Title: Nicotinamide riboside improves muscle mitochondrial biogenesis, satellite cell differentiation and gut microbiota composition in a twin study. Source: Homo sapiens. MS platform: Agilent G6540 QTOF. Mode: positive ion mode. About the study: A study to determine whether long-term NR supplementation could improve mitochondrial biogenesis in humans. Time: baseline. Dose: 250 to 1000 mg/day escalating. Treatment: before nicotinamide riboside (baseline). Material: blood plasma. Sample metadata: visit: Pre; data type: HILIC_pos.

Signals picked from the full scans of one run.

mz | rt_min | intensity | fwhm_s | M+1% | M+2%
396.357 | 1.26 | 4.3e2 | 4 | - | -
532.439 | 1.26 | 4.1e2 | 13 | - | -
558.295 | 1.27 | 2.2e3 | 4 | 29 | -
578.418 | 1.27 | 1.4e3 | 4 | - | -
502.329 | 1.27 | 1.4e3 | 6 | - | -
719.569 | 1.27 | 1.3e3 | 7 | 40 | 30
609.228 | 1.27 | 1.2e3 | 4 | 51 | -
1029.689 | 1.27 | 1.2e3 | 3 | - | -
717.554 | 1.27 | 1.1e3 | 6 | 73 | -
619.257 | 1.27 | 7.3e2 | 4 | - | -
598.385 | 1.27 | 6.8e2 | 5 | - | -
257.224 | 1.27 | 6.5e2 | 6 | - | -
599.380 | 1.27 | 5.6e2 | 4 | - | -
665.457 | 1.27 | 5.5e2 | 17 | - | -
319.285 | 1.27 | 4.5e2 | 12 | - | -
566.454 | 1.28 | 2.3e3 | 4 | - | -
590.453 | 1.28 | 1.4e3 | 4 | - | -
466.327 | 1.28 | 9.0e2 | 5 | - | -
591.452 | 1.28 | 9.0e2 | 4 | - | -
596.359 | 1.28 | 8.3e2 | 8 | - | -
538.535 | 1.28 | 5.8e2 | 10 | - | -
566.568 | 1.28 | 3.9e2 | 6 | - | -
152.071 | 1.29 | 2.0e3 | 3 | - | -
975.674 | 1.29 | 1.0e3 | 3 | 51 | -
1005.684 | 1.29 | 8.4e2 | 3 | - | -
181.133 | 1.29 | 7.3e2 | 14 | - | -
1104.559 | 1.29 | 7.2e2 | 2 | - | -
1044.588 | 1.29 | 5.5e2 | 2 | - | -
440.381 | 1.29 | 5.2e2 | 13 | - | -
385.348 | 1.29 | 4.7e2 | 14 | - | -
137.046 | 1.29 | 4.5e2 | 2 | - | -
200.166 | 1.29 | 4.4e2 | 5 | - | -
128.081 | 1.30 | 2.1e3 | 2 | - | -
585.227 | 1.30 | 1.2e3 | 4 | - | -
586.233 | 1.30 | 9.9e2 | 4 | - | -
1080.561 | 1.30 | 8.2e2 | 2 | 69 | -
574.316 | 1.30 | 7.7e2 | 3 | - | -
513.419 | 1.30 | 7.6e2 | 17 | - | -
1277.898 | 1.30 | 5.9e2 | 3 | 61 | -
691.537 | 1.30 | 5.8e2 | 3 | - | -
109.076 | 1.30 | 5.5e2 | 4 | - | -
90.935 | 1.30 | 4.0e2 | 18 | - | -
1013.656 | 1.31 | 1.5e3 | 3 | 76 | -
595.257 | 1.31 | 1.3e3 | 4 | - | -
596.262 | 1.31 | 8.6e2 | 4 | - | -
428.379 | 1.31 | 5.8e2 | 6 | - | -
178.160 | 1.31 | 5.7e2 | 8 | - | -
989.654 | 1.32 | 1.6e3 | 2 | 62 | -
527.434 | 1.32 | 1.4e3 | 60 | - | -
203.065 | 1.32 | 8.4e2 | 5 | - | -
590.324 | 1.32 | 8.0e2 | 3 | - | -
1061.655 | 1.32 | 7.9e2 | 3 | 70 | -
243.136 | 1.32 | 6.2e2 | 6 | - | -
601.262 | 1.32 | 6.2e2 | 5 | - | -
364.143 | 1.32 | 5.9e2 | 19 | - | -
210.160 | 1.32 | 5.3e2 | 5 | - | -
292.158 | 1.33 | 1.5e3 | 5 | - | -
582.295 | 1.33 | 1.3e3 | 2 | - | -
167.093 | 1.33 | 1.0e3 | 4 | - | -
590.379 | 1.33 | 9.5e2 | 4 | - | -
562.420 | 1.33 | 7.4e2 | 4 | - | -
334.307 | 1.33 | 4.1e2 | 13 | - | -
562.327 | 1.34 | 1.8e3 | 5 | - | -
217.015 | 1.34 | 1.3e3 | 2 | - | -
776.517 | 1.34 | 8.6e2 | 4 | - | -
623.289 | 1.34 | 8.4e2 | 4 | - | -
584.305 | 1.34 | 6.5e2 | 5 | - | -
1073.748 | 1.34 | 4.4e2 | 2 | - | -
280.237 | 1.34 | 4.2e2 | 8 | - | -
175.988 | 1.35 | 8.1e2 | 5 | - | -
539.425 | 1.35 | 5.8e2 | 4 | - | -
1059.742 | 1.35 | 4.0e2 | 5 | - | -
59.060 | 1.36 | 1.8e3 | 4 | - | -
136.049 | 1.36 | 1.5e3 | 4 | - | -
1591.066 | 1.36 | 1.5e3 | 3 | 67 | 47
152.023 | 1.36 | 9.1e2 | 4 | - | -
172.120 | 1.36 | 8.4e2 | 5 | - | -
1572.097 | 1.36 | 6.9e2 | 2 | - | -
249.107 | 1.36 | 5.5e2 | 2 | - | -
1589.050 | 1.37 | 1.2e3 | 4 | - | -
1570.082 | 1.37 | 1.1e3 | 2 | - | -
1587.030 | 1.37 | 8.2e2 | 5 | 68 | -
302.198 | 1.37 | 7.9e2 | 3 | - | -
563.329 | 1.37 | 6.7e2 | 4 | - | -
339.290 | 1.37 | 5.7e2 | 3 | - | -
1567.067 | 1.38 | 2.1e3 | 3 | 70 | -
536.405 | 1.38 | 1.8e3 | 4 | - | -
290.050 | 1.38 | 1.4e3 | 6 | - | -
523.192 | 1.38 | 8.5e2 | 3 | - | -
1098.630 | 1.38 | 7.6e2 | 2 | - | -
72.045 | 1.38 | 6.8e2 | 4 | - | -
231.147 | 1.38 | 5.0e2 | 4 | - | -
560.312 | 1.39 | 2.3e3 | 3 | 31 | -
534.357 | 1.39 | 1.2e3 | 4 | 44 | -
621.273 | 1.39 | 7.6e2 | 4 | - | -
1085.657 | 1.39 | 4.5e2 | 2 | - | -
1081.656 | 1.39 | 4.4e2 | 4 | - | -
181.133 | 1.39 | 4.2e2 | 4 | - | -
1134.602 | 1.39 | 4.0e2 | 4 | - | -
151.061 | 1.40 | 1.0e3 | 2 | - | -
1053.688 | 1.40 | 7.9e2 | 3 | - | -
532.339 | 1.40 | 6.5e2 | 7 | - | -
1585.013 | 1.40 | 4.7e2 | 3 | - | -
549.312 | 1.40 | 4.6e2 | 5 | 72 | -
1056.703 | 1.40 | 4.2e2 | 4 | - | -
987.644 | 1.41 | 1.8e3 | 3 | 54 | -
619.256 | 1.41 | 1.0e3 | 3 | - | -
350.181 | 1.41 | 6.2e2 | 3 | - | -
537.531 | 1.41 | 5.6e2 | 3 | - | -
1051.672 | 1.41 | 5.4e2 | 2 | - | -
528.431 | 1.41 | 4.7e2 | 4 | - | -
1559.006 | 1.42 | 1.7e3 | 3 | 133 | -
1104.601 | 1.42 | 1.1e3 | 4 | 80 | -
337.274 | 1.42 | 9.0e2 | 3 | - | -
795.470 | 1.42 | 8.0e2 | 2 | - | -
1277.896 | 1.42 | 5.7e2 | 5 | 78 | -
582.260 | 1.42 | 4.2e2 | 4 | - | -
557.450 | 1.42 | 4.0e2 | 8 | - | -
104.107 | 1.43 | 1.2e3 | 5 | - | -
1054.633 | 1.43 | 1.1e3 | 2 | - | -
963.642 | 1.43 | 1.0e3 | 4 | 42 | -
1279.913 | 1.43 | 5.8e2 | 6 | 72 | 65
578.392 | 1.43 | 5.3e2 | 3 | - | -
1556.989 | 1.43 | 4.8e2 | 2 | - | -
541.453 | 1.43 | 4.8e2 | 4 | - | -
1303.908 | 1.43 | 4.1e2 | 3 | - | -
1042.129 | 1.44 | 1.3e3 | 2 | - | -
1030.129 | 1.44 | 1.3e3 | 4 | 183 | -
1068.582 | 1.44 | 1.1e3 | 3 | 54 | -
1044.139 | 1.44 | 7.7e2 | 3 | - | -
1053.622 | 1.44 | 7.7e2 | 4 | - | -
1533.989 | 1.44 | 7.4e2 | 4 | - | -
523.176 | 1.44 | 5.7e2 | 3 | - | -
623.438 | 1.44 | 4.6e2 | 3 | - | -
1290.799 | 1.44 | 4.1e2 | 2 | 115 | -
1081.604 | 1.45 | 8.9e2 | 2 | - | -
498.211 | 1.45 | 6.7e2 | 4 | - | -
1032.138 | 1.45 | 5.9e2 | 4 | - | -
670.325 | 1.45 | 4.6e2 | 4 | - | -
1525.964 | 1.45 | 4.3e2 | 3 | - | -
1019.135 | 1.46 | 1.6e3 | 4 | - | -
186.124 | 1.46 | 1.2e3 | 8 | - | -
782.965 | 1.46 | 1.0e3 | 3 | 59 | -
770.461 | 1.46 | 9.5e2 | 3 | 146 | -
554.393 | 1.46 | 8.8e2 | 5 | - | -
1253.900 | 1.46 | 7.3e2 | 5 | 96 | -
1278.805 | 1.46 | 5.9e2 | 3 | - | -
780.551 | 1.46 | 5.0e2 | 2 | - | -
313.274 | 1.48 | 1.5e3 | 5 | - | -
1508.986 | 1.48 | 1.4e3 | 4 | 68 | -
200.139 | 1.48 | 1.1e3 | 4 | - | -
163.122 | 1.48 | 1.1e3 | 6 | - | -
523.300 | 1.48 | 1.0e3 | 2 | 79 | -
1044.583 | 1.49 | 2.0e3 | 4 | 49 | 27
595.256 | 1.49 | 2.0e3 | 5 | 61 | -
506.324 | 1.49 | 1.0e3 | 4 | - | -
476.313 | 1.49 | 1.0e3 | 2 | - | -
384.772 | 1.49 | 9.0e2 | 6 | - | -
1484.987 | 1.49 | 7.5e2 | 2 | - | -
239.151 | 1.49 | 5.6e2 | 12 | - | -
318.226 | 1.49 | 4.9e2 | 6 | - | -
1001.666 | 1.50 | 1.7e3 | 3 | 71 | -
987.641 | 1.50 | 1.6e3 | 3 | - | -
1011.640 | 1.50 | 1.1e3 | 4 | 58 | -
208.135 | 1.50 | 9.2e2 | 6 | - | -
574.316 | 1.50 | 8.7e2 | 7 | 45 | -
532.282 | 1.50 | 6.6e2 | 5 | - | -
586.231 | 1.50 | 6.1e2 | 4 | - | -
507.364 | 1.50 | 5.8e2 | 2 | - | -
504.337 | 1.51 | 1.1e3 | 7 | - | -
156.112 | 1.51 | 5.4e2 | 10 | - | -
243.209 | 1.52 | 5.8e2 | 6 | - | -
155.116 | 1.52 | 4.3e2 | 8 | - | -
492.309 | 1.53 | 1.9e3 | 5 | 27 | -
640.317 | 1.53 | 1.2e3 | 4 | 49 | -
312.326 | 1.53 | 1.0e3 | 17 | - | -
630.183 | 1.53 | 7.9e2 | 4 | - | -
307.147 | 1.53 | 7.9e2 | 4 | - | -
181.133 | 1.53 | 7.4e2 | 7 | - | -
709.103 | 1.53 | 6.8e2 | 2 | - | -
282.279 | 1.53 | 5.7e2 | 10 | - | -
160.096 | 1.53 | 5.5e2 | 7 | - | -
131.162 | 1.53 | 4.6e2 | 7 | - | -
242.223 | 1.53 | 4.5e2 | 5 | - | -
112.049 | 1.53 | 3.9e2 | 3 | - | -
480.308 | 1.54 | 8.7e2 | 4 | - | -
243.134 | 1.54 | 8.5e2 | 11 | - | -
558.296 | 1.54 | 7.0e2 | 5 | - | -
711.100 | 1.54 | 6.9e2 | 4 | - | -
541.450 | 1.54 | 6.7e2 | 16 | - | -
195.148 | 1.54 | 5.5e2 | 6 | - | -
713.102 | 1.54 | 5.0e2 | 4 | - | -
659.516 | 1.54 | 5.0e2 | 3 | - | -
251.187 | 1.54 | 4.6e2 | 7 | - | -
223.216 | 1.54 | 4.1e2 | 7 | - | -
159.028 | 1.55 | 2.1e3 | 3 | - | -
181.084 | 1.55 | 1.6e3 | 4 | - | -
273.086 | 1.55 | 1.3e3 | 2 | - | -
72.080 | 1.55 | 1.2e3 | 3 | - | -
632.182 | 1.55 | 9.5e2 | 2 | - | -
311.315 | 1.55 | 8.5e2 | 11 | - | -
628.498 | 1.55 | 7.4e2 | 12 | - | -
285.298 | 1.55 | 7.0e2 | 9 | - | -
461.229 | 1.55 | 6.8e2 | 4 | - | -
815.010 | 1.55 | 6.2e2 | 3 | - | -
283.175 | 1.55 | 5.1e2 | 6 | - | -
109.076 | 1.55 | 5.0e2 | 6 | - | -
679.509 | 1.55 | 4.9e2 | 16 | - | -
229.196 | 1.55 | 4.5e2 | 3 | - | -
645.496 | 1.55 | 4.2e2 | 10 | - | -
188.128 | 1.56 | 6.6e2 | 4 | - | -
813.010 | 1.56 | 6.3e2 | 4 | - | -
262.252 | 1.56 | 5.0e2 | 7 | - | -
256.175 | 1.56 | 4.7e2 | 16 | - | -
450.299 | 1.56 | 4.1e2 | 4 | - | -
60.081 | 1.57 | 1.5e3 | 3 | - | -
146.061 | 1.57 | 8.4e2 | 4 | - | -
935.608 | 1.57 | 7.9e2 | 3 | - | -
312.158 | 1.57 | 7.3e2 | 16 | - | -
322.287 | 1.57 | 6.4e2 | 4 | - | -
381.342 | 1.57 | 5.2e2 | 9 | - | -
746.563 | 1.57 | 4.8e2 | 25 | - | -
340.349 | 1.57 | 4.6e2 | 4 | - | -
788.607 | 1.57 | 4.3e2 | 8 | - | -
89.060 | 1.57 | 4.2e2 | 21 | - | -
440.382 | 1.57 | 4.1e2 | 6 | - | -
538.539 | 1.57 | 3.9e2 | 6 | - | -
356.192 | 1.57 | 3.9e2 | 6 | - | -
174.150 | 1.58 | 1.3e3 | 3 | - | -
506.265 | 1.58 | 9.7e2 | 4 | - | -
434.201 | 1.58 | 8.5e2 | 2 | - | -
702.541 | 1.58 | 5.5e2 | 10 | - | -
481.351 | 1.58 | 5.2e2 | 4 | - | -
244.191 | 1.59 | 1.4e3 | 9 | - | -
347.313 | 1.59 | 5.5e2 | 15 | - | -
540.365 | 1.59 | 5.3e2 | 6 | - | -
708.493 | 1.59 | 5.1e2 | 5 | - | -
346.131 | 1.59 | 4.8e2 | 15 | - | -
629.172 | 1.59 | 4.2e2 | 5 | - | -
283.130 | 1.60 | 7.1e2 | 3 | - | -
146.027 | 1.60 | 7.0e2 | 8 | - | -
672.523 | 1.60 | 5.1e2 | 9 | - | -
364.141 | 1.60 | 4.1e2 | 12 | - | -
290.158 | 1.61 | 8.9e2 | 4 | - | -
464.286 | 1.61 | 6.4e2 | 4 | - | -
585.263 | 1.61 | 4.7e2 | 11 | - | -
257.149 | 1.62 | 2.0e3 | 4 | - | -
585.228 | 1.62 | 8.0e2 | 4 | - | -
104.107 | 1.62 | 6.1e2 | 3 | - | -
365.343 | 1.62 | 4.9e2 | 10 | - | -
466.293 | 1.63 | 1.4e3 | 4 | 33 | -
659.514 | 1.63 | 5.1e2 | 26 | - | -
343.993 | 1.63 | 4.3e2 | 3 | - | -
301.186 | 1.63 | 4.3e2 | 7 | - | -
112.050 | 1.64 | 2.3e3 | 3 | - | -
292.154 | 1.65 | 1.1e3 | 3 | - | -
454.330 | 1.65 | 6.2e2 | 4 | - | -
254.119 | 1.65 | 6.0e2 | 5 | - | -
58.065 | 1.65 | 5.5e2 | 4 | - | -
543.320 | 1.65 | 4.8e2 | 9 | - | -
540.447 | 1.66 | 1.8e3 | 109 | - | -
242.221 | 1.66 | 5.6e2 | 6 | - | -
282.278 | 1.66 | 5.2e2 | 6 | - | -
300.205 | 1.66 | 3.9e2 | 5 | - | -
395.359 | 1.67 | 1.4e3 | 8 | 26 | -
285.300 | 1.67 | 5.6e2 | 7 | - | -
59.072 | 1.67 | 5.2e2 | 3 | - | -
150.127 | 1.67 | 5.0e2 | 9 | - | -
218.078 | 1.67 | 4.7e2 | 6 | - | -
675.676 | 1.67 | 4.2e2 | 18 | - | -
466.329 | 1.68 | 2.1e3 | 4 | 30 | -
227.154 | 1.68 | 8.6e2 | 7 | - | -
239.149 | 1.68 | 7.3e2 | 36 | - | -
237.233 | 1.68 | 7.1e2 | 17 | - | -
354.339 | 1.68 | 5.3e2 | 10 | - | -
665.461 | 1.68 | 4.4e2 | 10 | - | -
170.127 | 1.68 | 3.9e2 | 11 | - | -
440.380 | 1.69 | 4.4e2 | 10 | - | -
256.263 | 1.69 | 4.4e2 | 3 | - | -
325.200 | 1.69 | 4.2e2 | 14 | - | -
143.118 | 1.70 | 2.0e3 | 5 | - | -
337.143 | 1.70 | 9.3e2 | 21 | - | -
454.371 | 1.70 | 6.0e2 | 10 | - | -
777.694 | 1.71 | 9.1e2 | 4 | - | -
173.081 | 1.71 | 7.2e2 | 2 | - | -
267.131 | 1.71 | 5.1e2 | 6 | - | -
316.320 | 1.71 | 4.9e2 | 7 | - | -
147.985 | 1.71 | 4.0e2 | 6 | - | -
245.151 | 1.72 | 2.0e3 | 4 | - | -
464.312 | 1.72 | 1.3e3 | 4 | - | -
132.065 | 1.72 | 7.9e2 | 3 | - | -
548.274 | 1.72 | 5.2e2 | 5 | - | -
176.143 | 1.72 | 4.6e2 | 12 | - | -
130.098 | 1.72 | 4.6e2 | 3 | - | -
688.517 | 1.72 | 4.4e2 | 34 | - | -
209.164 | 1.72 | 4.4e2 | 3 | - | -
428.386 | 1.72 | 4.1e2 | 9 | - | -
526.293 | 1.73 | 2.2e3 | 4 | 41 | -
760.582 | 1.73 | 1.1e3 | 16 | - | -
382.378 | 1.73 | 8.8e2 | 5 | - | -
154.072 | 1.73 | 8.2e2 | 5 | - | -
226.182 | 1.73 | 6.7e2 | 4 | - | -
243.206 | 1.73 | 6.5e2 | 8 | - | -
538.536 | 1.73 | 5.3e2 | 23 | - | -
251.154 | 1.73 | 5.0e2 | 14 | - | -
193.145 | 1.73 | 4.7e2 | 7 | - | -
186.125 | 1.73 | 4.4e2 | 6 | - | -
162.126 | 1.73 | 4.0e2 | 6 | - | -
440.279 | 1.74 | 1.3e3 | 4 | - | -
386.126 | 1.74 | 4.0e2 | 12 | - | -
537.535 | 1.75 | 1.2e3 | 94 | 32 | -
524.275 | 1.75 | 8.4e2 | 4 | - | -
528.307 | 1.75 | 6.4e2 | 5 | - | -
702.534 | 1.75 | 5.1e2 | 12 | - | -
213.197 | 1.75 | 5.0e2 | 7 | - | -
213.139 | 1.75 | 4.7e2 | 5 | - | -
534.316 | 1.75 | 4.4e2 | 5 | - | -
391.286 | 1.76 | 6.8e2 | 21 | - | -
333.299 | 1.76 | 6.4e2 | 22 | - | -
672.524 | 1.76 | 5.9e2 | 12 | - | -
220.120 | 1.76 | 5.8e2 | 4 | - | -
510.359 | 1.76 | 5.2e2 | 5 | - | -
210.160 | 1.76 | 5.1e2 | 48 | - | -
309.298 | 1.76 | 4.1e2 | 16 | - | -
391.343 | 1.77 | 9.4e2 | 9 | - | -
114.090 | 1.77 | 7.1e2 | 9 | - | -
141.959 | 1.77 | 5.8e2 | 4 | - | -
166.072 | 1.78 | 1.6e3 | 4 | - | -
221.093 | 1.78 | 6.3e2 | 2 | - | -
289.293 | 1.78 | 5.9e2 | 31 | - | -
710.206 | 1.78 | 5.4e2 | 44 | - | -
438.297 | 1.79 | 2.2e3 | 4 | 33 | -
482.324 | 1.79 | 1.8e3 | 4 | 24 | -
214.182 | 1.79 | 5.8e2 | 24 | - | -
512.334 | 1.80 | 1.9e3 | 7 | 29 | -
266.223 | 1.80 | 7.1e2 | 18 | - | -
378.325 | 1.80 | 6.9e2 | 23 | - | -
290.284 | 1.80 | 6.8e2 | 3 | - | -
152.071 | 1.80 | 6.0e2 | 4 | - | -
300.200 | 1.80 | 4.3e2 | 5 | - | -
339.345 | 1.81 | 1.8e3 | 65 | 32 | -
428.338 | 1.81 | 9.1e2 | 41 | 28 | -
282.279 | 1.81 | 8.5e2 | 9 | - | -
302.195 | 1.81 | 6.4e2 | 6 | - | -
280.239 | 1.81 | 4.5e2 | 22 | - | -
266.112 | 1.82 | 5.7e2 | 3 | - | -
542.324 | 1.82 | 5.1e2 | 19 | - | -
422.354 | 1.82 | 4.1e2 | 5 | - | -
339.287 | 1.82 | 4.0e2 | 6 | - | -
453.398 | 1.83 | 8.5e2 | 51 | - | -
526.268 | 1.83 | 7.7e2 | 2 | - | -
385.350 | 1.83 | 5.3e2 | 12 | - | -
226.082 | 1.84 | 1.8e3 | 4 | - | -
391.282 | 1.84 | 8.9e2 | 13 | - | -
612.323 | 1.84 | 6.9e2 | 4 | - | -
531.219 | 1.84 | 5.7e2 | 4 | - | -
336.317 | 1.85 | 1.1e3 | 22 | - | -
322.286 | 1.85 | 7.7e2 | 20 | - | -
565.566 | 1.85 | 7.7e2 | 49 | - | -
527.317 | 1.85 | 7.3e2 | 5 | - | -
279.168 | 1.85 | 7.2e2 | 9 | - | -
127.122 | 1.85 | 5.1e2 | 4 | - | -
364.141 | 1.85 | 4.9e2 | 9 | - | -
182.985 | 1.85 | 4.9e2 | 20 | - | -
408.332 | 1.85 | 4.8e2 | 16 | - | -
498.398 | 1.85 | 4.2e2 | 9 | - | -
369.347 | 1.85 | 4.1e2 | 6 | - | -
808.579 | 1.85 | 3.9e2 | 7 | - | -
180.089 | 1.86 | 8.5e2 | 3 | - | -
707.491 | 1.86 | 7.1e2 | 9 | - | -
115.086 | 1.86 | 4.2e2 | 6 | - | -
500.275 | 1.87 | 1.5e3 | 4 | 31 | -
157.134 | 1.87 | 6.8e2 | 10 | - | -
604.385 | 1.87 | 6.4e2 | 18 | - | -
272.231 | 1.87 | 5.0e2 | 20 | - | -
306.279 | 1.87 | 4.5e2 | 7 | - | -
318.938 | 1.87 | 4.2e2 | 4 | - | -
211.145 | 1.87 | 4.1e2 | 4 | - | -
243.134 | 1.88 | 2.2e3 | 4 | - | -
628.503 | 1.88 | 6.6e2 | 5 | - | -
337.272 | 1.88 | 5.7e2 | 4 | - | -
260.071 | 1.88 | 5.3e2 | 4 | - | -
172.097 | 1.88 | 5.1e2 | 4 | - | -
440.387 | 1.88 | 4.0e2 | 3 | - | -
265.117 | 1.89 | 8.1e2 | 4 | - | -
181.072 | 1.90 | 1.1e3 | 5 | - | -
538.350 | 1.90 | 6.8e2 | 10 | - | -
139.050 | 1.90 | 6.4e2 | 6 | - | -
585.477 | 1.90 | 5.4e2 | 10 | - | -
256.178 | 1.90 | 4.6e2 | 4 | - | -
143.154 | 1.91 | 1.5e3 | 6 | - | -
282.282 | 1.91 | 7.4e2 | 7 | - | -
525.370 | 1.91 | 5.5e2 | 9 | - | -
364.144 | 1.91 | 4.7e2 | 18 | - | -
178.159 | 1.91 | 4.2e2 | 5 | - | -
454.292 | 1.92 | 1.8e3 | 4 | 28 | -
600.468 | 1.92 | 1.3e3 | 79 | - | -
226.179 | 1.92 | 1.1e3 | 12 | - | -
476.278 | 1.92 | 8.6e2 | 5 | - | -
428.384 | 1.92 | 6.3e2 | 18 | - | -
